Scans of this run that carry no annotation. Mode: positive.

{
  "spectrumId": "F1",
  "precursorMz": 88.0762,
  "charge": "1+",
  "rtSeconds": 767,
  "peak_mz": [70.0661, 72.0454, 72.0818, 88.0766],
  "I": [31, 5, 13, 100]
}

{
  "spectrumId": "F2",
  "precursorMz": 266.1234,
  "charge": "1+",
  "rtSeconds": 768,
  "peak_mz": [182.0818, 230.1032, 248.1136, 249.1160, 266.1239],
  "I": [5, 14, 100, 8, 28]
}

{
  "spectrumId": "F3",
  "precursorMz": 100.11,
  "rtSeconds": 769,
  "peak_mz": [55.0553, 56.9658, 59.0615, 60.0455, 71.9529, 83.0865, 100.1130],
  "I": [25, 9, 100, 5, 5, 48, 14]
}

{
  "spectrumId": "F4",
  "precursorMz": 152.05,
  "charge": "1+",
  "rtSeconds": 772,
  "peak_mz": [58.0663, 59.0741, 62.9182, 134.0608, 152.0478],
  "I": [16, 26, 2, 2, 100]
}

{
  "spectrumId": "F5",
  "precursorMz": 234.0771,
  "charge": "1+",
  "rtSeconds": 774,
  "peak_mz": [112.0739, 128.9545, 144.9935, 148.1954, 234.0778],
  "I": [35, 9, 100, 7, 62]
}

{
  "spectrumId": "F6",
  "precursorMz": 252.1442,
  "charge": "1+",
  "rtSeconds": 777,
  "peak_mz": [59.0502, 98.9850, 104.1078, 132.1025, 252.1447],
  "I": [6, 78, 51, 5, 100]
}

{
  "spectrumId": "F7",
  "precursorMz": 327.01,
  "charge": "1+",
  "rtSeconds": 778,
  "peak_mz": [98.9850, 174.9931, 251.0007],
  "I": [100, 44, 15]
}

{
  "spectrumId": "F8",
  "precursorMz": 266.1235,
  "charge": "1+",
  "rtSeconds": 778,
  "peak_mz": [98.0608, 182.0817, 230.1032, 248.1136, 249.1164, 266.1243],
  "I": [4, 5, 16, 100, 9, 29]
}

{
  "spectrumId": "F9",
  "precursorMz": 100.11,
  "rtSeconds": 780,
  "peak_mz": [55.0553, 56.9658, 59.0615, 83.0865, 100.1127],
  "I": [23, 9, 100, 43, 13]
}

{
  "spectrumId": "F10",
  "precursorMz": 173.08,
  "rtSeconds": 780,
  "peak_mz": [89.0718, 114.0558, 162.1975, 173.0792],
  "I": [21, 7, 5, 100]
}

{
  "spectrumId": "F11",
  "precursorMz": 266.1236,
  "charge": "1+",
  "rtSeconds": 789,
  "peak_mz": [230.1030, 248.1136, 249.1173, 266.1243],
  "I": [15, 100, 10, 27]
}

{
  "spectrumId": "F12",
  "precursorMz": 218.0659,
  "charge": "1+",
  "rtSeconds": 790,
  "peak_mz": [111.0453, 117.8488, 155.0706, 173.0811, 182.0450, 200.0560, 218.0667],
  "I": [4, 3, 14, 7, 15, 61, 100]
}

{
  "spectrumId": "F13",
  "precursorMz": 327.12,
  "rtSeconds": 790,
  "peak_mz": [98.9850, 174.9926, 208.0583, 251.0010, 309.1086, 327.1174],
  "I": [100, 52, 7, 22, 26, 93]
}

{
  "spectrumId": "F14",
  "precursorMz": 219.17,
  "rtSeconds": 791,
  "peak_mz": [51.0479, 55.9516, 61.0148, 134.0806, 200.0561, 203.1414],
  "I": [13, 12, 13, 15, 100, 21]
}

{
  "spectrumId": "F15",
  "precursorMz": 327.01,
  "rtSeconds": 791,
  "peak_mz": [98.9850, 174.9928, 190.7828, 208.0587, 251.0001, 309.1060],
  "I": [100, 58, 4, 14, 15, 23]
}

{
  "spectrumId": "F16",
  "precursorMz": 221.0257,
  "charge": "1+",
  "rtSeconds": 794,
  "peak_mz": [62.9827, 87.9779, 105.0042, 117.9882, 142.9833, 160.9940, 221.0267],
  "I": [8, 19, 10, 34, 5, 100, 7]
}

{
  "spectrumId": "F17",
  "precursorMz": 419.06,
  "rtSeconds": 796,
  "peak_mz": [160.9939, 221.0264, 359.0304, 419.0639],
  "I": [30, 100, 23, 24]
}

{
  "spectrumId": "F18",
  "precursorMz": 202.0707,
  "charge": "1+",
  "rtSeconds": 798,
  "peak_mz": [138.0553, 156.0665, 184.0611, 185.0641, 202.0717],
  "I": [19, 9, 100, 5, 88]
}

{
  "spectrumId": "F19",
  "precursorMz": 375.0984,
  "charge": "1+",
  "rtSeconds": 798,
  "peak_mz": [83.0225, 139.0119, 199.0444],
  "I": [59, 20, 100]
}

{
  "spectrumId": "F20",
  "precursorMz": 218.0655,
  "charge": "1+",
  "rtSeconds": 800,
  "peak_mz": [154.0503, 155.0706, 173.0813, 182.0458, 200.0559, 201.0595, 218.0664],
  "I": [3, 5, 10, 10, 61, 3, 100]
}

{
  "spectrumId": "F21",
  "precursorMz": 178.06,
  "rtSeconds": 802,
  "peak_mz": [61.0407, 74.0246, 88.0224, 117.0301, 134.0564],
  "I": [100, 13, 5, 17, 8]
}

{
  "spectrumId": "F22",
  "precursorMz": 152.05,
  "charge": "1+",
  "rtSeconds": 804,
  "peak_mz": [58.0662, 59.0740, 64.0573, 65.9749, 94.1305, 134.0603, 146.8870, 152.0475],
  "I": [16, 21, 1, 1, 1, 2, 2, 100]
}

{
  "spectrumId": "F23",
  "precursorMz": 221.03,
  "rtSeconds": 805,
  "peak_mz": [87.9779, 105.0043, 117.9882, 142.9832, 160.9939, 221.0263],
  "I": [17, 10, 40, 4, 100, 11]
}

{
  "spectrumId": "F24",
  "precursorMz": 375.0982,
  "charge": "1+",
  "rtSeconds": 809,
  "peak_mz": [83.0225, 139.0118, 199.0443, 233.0843],
  "I": [57, 22, 100, 4]
}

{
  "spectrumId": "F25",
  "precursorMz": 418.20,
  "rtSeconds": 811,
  "peak_mz": [160.9936, 197.1043, 221.0262, 359.0312, 418.2054],
  "I": [27, 9, 100, 25, 76]
}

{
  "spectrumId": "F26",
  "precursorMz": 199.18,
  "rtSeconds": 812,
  "peak_mz": [74.0974, 83.0225, 100.0766, 139.0118, 199.1813],
  "I": [13, 100, 4, 25, 9]
}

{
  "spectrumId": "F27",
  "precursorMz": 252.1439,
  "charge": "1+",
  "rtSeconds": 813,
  "peak_mz": [98.9849, 104.1078, 132.1020, 169.0860, 234.7629, 252.1449],
  "I": [77, 46, 4, 3, 4, 100]
}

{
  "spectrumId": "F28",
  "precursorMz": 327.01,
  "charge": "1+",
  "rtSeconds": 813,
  "peak_mz": [98.9849, 174.9927, 250.9998],
  "I": [100, 42, 19]
}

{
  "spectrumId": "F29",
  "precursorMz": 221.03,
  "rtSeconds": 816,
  "peak_mz": [62.9828, 87.9778, 105.0044, 117.9882, 160.9939],
  "I": [6, 17, 9, 31, 100]
}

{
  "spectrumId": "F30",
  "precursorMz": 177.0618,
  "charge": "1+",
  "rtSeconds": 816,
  "peak_mz": [61.0407, 85.0575, 88.0223, 98.9849, 128.1504, 132.0659, 149.0239],
  "I": [77, 6, 60, 14, 6, 7, 100]
}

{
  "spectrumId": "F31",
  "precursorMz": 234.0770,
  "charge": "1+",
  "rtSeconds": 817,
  "peak_mz": [112.0739, 144.9934, 234.0778],
  "I": [26, 100, 58]
}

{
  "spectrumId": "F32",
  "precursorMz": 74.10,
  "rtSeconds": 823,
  "peak_mz": [66.0998, 70.0472, 74.0974],
  "I": [1, 1, 100]
}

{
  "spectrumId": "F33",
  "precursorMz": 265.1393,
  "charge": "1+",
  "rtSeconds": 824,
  "peak_mz": [57.0113, 86.0611, 122.8896, 181.0975, 194.0818, 212.0932, 214.1330, 223.9753, 229.1189, 241.9892, 247.1294, 248.1128, 248.1345, 265.1398],
  "I": [6, 69, 6, 41, 7, 7, 7, 7, 98, 13, 64, 41, 8, 100]
}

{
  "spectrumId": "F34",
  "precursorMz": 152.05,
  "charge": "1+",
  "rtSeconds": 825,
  "peak_mz": [58.0662, 59.0740, 117.8862, 152.0477],
  "I": [17, 23, 1, 100]
}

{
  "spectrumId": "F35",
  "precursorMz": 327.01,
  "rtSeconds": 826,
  "peak_mz": [98.9850, 174.9928, 251.0009],
  "I": [100, 50, 18]
}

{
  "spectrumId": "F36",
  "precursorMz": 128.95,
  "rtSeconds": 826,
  "peak_mz": [62.9827, 82.0661, 84.0451, 86.0462, 128.9540],
  "I": [22, 3, 7, 2, 100]
}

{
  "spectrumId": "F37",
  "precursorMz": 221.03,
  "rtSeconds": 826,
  "peak_mz": [62.9828, 87.9779, 98.9760, 116.9862, 117.9881, 140.0022, 142.9835, 158.0129, 160.9937, 173.7852, 205.1607],
  "I": [26, 20, 6, 7, 44, 5, 6, 10, 100, 4, 5]
}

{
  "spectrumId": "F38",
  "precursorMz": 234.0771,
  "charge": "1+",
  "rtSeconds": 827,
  "peak_mz": [112.0736, 128.9541, 144.9935, 212.8585, 234.0777],
  "I": [27, 6, 100, 5, 53]
}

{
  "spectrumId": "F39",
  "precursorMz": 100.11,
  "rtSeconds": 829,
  "peak_mz": [55.0553, 56.9658, 59.0615, 83.0865, 100.1131],
  "I": [27, 8, 100, 54, 16]
}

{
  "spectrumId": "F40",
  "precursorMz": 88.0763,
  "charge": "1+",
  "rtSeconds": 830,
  "peak_mz": [70.0661, 72.0454, 72.0817, 88.0766],
  "I": [30, 4, 12, 100]
}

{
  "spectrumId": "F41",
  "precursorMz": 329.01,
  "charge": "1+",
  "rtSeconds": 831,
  "peak_mz": [98.9850, 174.9921, 176.9899, 251.0018, 252.9984],
  "I": [100, 31, 12, 4, 6]
}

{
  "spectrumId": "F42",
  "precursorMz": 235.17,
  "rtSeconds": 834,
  "peak_mz": [57.0709, 112.0740, 128.9542, 144.9934, 146.9894, 166.1515, 212.8458, 235.1700],
  "I": [3, 13, 23, 55, 5, 4, 4, 100]
}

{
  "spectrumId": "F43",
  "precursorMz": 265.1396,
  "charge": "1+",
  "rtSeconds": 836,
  "peak_mz": [86.0610, 164.0717, 181.0975, 182.0824, 194.0823, 211.1078, 212.0928, 229.1193, 230.1024, 230.1231, 241.9882, 247.1063, 247.1296, 248.1134, 265.1406],
  "I": [87, 5, 45, 4, 7, 5, 6, 100, 5, 6, 17, 5, 83, 6, 98]
}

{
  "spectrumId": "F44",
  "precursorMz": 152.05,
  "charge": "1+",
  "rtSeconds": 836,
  "peak_mz": [58.0663, 59.0741, 83.0185, 89.0607, 134.0605, 152.0479],
  "I": [18, 24, 2, 2, 2, 100]
}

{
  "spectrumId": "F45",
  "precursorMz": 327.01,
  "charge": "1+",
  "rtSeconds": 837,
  "peak_mz": [98.9850, 174.9929, 251.0000, 309.1055],
  "I": [100, 47, 13, 4]
}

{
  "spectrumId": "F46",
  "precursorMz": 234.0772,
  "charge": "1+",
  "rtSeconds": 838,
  "peak_mz": [88.0223, 99.0798, 112.0740, 128.9542, 144.9935, 221.9014, 234.0774],
  "I": [4, 4, 36, 22, 100, 5, 76]
}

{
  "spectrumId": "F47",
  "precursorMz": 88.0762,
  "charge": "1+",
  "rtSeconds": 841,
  "peak_mz": [70.0661, 72.0454, 72.0817, 88.0765],
  "I": [29, 5, 11, 100]
}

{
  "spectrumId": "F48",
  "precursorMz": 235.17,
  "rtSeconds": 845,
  "peak_mz": [83.0492, 112.0740, 128.9539, 144.9936, 145.9966, 157.1745, 179.1078, 195.0579, 235.1700],
  "I": [3, 18, 18, 59, 3, 3, 4, 3, 100]
}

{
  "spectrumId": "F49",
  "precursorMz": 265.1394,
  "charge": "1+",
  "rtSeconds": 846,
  "peak_mz": [86.0608, 131.0541, 181.0980, 194.0824, 212.0926, 212.8415, 223.9777, 229.1187, 241.9886, 247.1302, 248.1127, 265.1400],
  "I": [66, 6, 37, 8, 7, 6, 8, 100, 19, 62, 9, 80]
}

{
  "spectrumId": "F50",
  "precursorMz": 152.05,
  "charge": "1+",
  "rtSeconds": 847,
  "peak_mz": [58.0662, 59.0740, 152.0478],
  "I": [14, 23, 100]
}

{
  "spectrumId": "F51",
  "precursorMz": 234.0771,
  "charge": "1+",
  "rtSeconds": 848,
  "peak_mz": [112.0741, 128.9543, 144.9934, 234.0775],
  "I": [42, 7, 100, 65]
}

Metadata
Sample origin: Bradyrhizobium
MS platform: Q Exactive
Preparation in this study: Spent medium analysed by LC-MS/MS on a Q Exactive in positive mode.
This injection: treatment: bacterial isolate incubation in plant exudates; strain: URHA0013; method: Q Exactive, positive mode, LC-MS/MS; material: spent medium
Study: Avena isolates exudates uptake
MassIVE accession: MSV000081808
